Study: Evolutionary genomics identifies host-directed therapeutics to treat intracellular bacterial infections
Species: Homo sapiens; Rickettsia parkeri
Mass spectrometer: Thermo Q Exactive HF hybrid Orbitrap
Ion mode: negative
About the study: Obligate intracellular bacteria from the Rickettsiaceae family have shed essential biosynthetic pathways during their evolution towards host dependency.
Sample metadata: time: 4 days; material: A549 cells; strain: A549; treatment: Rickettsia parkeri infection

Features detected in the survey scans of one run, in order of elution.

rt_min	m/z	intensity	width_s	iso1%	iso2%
5.79	870.615	7.5e5	5	-	-
5.79	1512.124	5.9e5	3	93	-
5.79	748.466	4.1e5	3	-	-
5.79	1536.154	3.7e5	4	73	-
5.79	735.556	3.5e5	2	-	-
5.79	536.396	2.8e5	2	-	-
5.79	326.188	2.0e5	6	-	-
5.80	651.521	3.5e5	13	-	-
5.80	800.320	2.4e5	4	-	-
5.80	316.104	2.3e5	3	-	-
5.80	419.320	2.1e5	4	-	-
5.80	880.608	3.8e5	4	-	-
5.80	748.153	2.0e5	4	-	-
5.81	828.614	1.7e6	5	47	-
5.81	1552.154	1.2e6	3	110	56
5.81	1538.139	1.0e6	4	87	47
5.81	798.368	3.7e5	3	-	-
5.81	1528.143	3.7e5	4	-	-
5.81	309.173	1.9e5	7	-	-
5.82	1509.110	8.8e5	5	-	-
5.82	1432.075	3.5e5	4	101	-
5.82	1535.137	2.9e5	2	-	-
5.82	795.550	2.3e5	3	-	-
5.83	697.505	4.9e5	4	-	-
5.84	1508.105	1.1e6	4	-	-
5.84	1510.116	6.0e5	9	-	-
5.84	748.166	2.9e5	2	-	-
5.85	866.593	8.0e5	14	58	-
5.85	819.029	4.8e5	3	-	-
5.85	747.518	3.9e5	4	-	-
5.85	306.252	3.2e5	4	-	-
5.85	696.499	2.5e5	4	-	-
5.86	745.556	1.7e6	4	27	-
5.86	1561.153	1.1e6	4	101	91
5.86	1459.093	9.6e5	4	53	-
5.86	822.605	8.3e5	6	-	-
5.86	817.561	7.7e5	4	-	-
5.86	746.513	5.0e5	4	-	-
5.86	236.105	3.8e5	17	-	-
5.86	1484.105	1.1e6	4	89	-
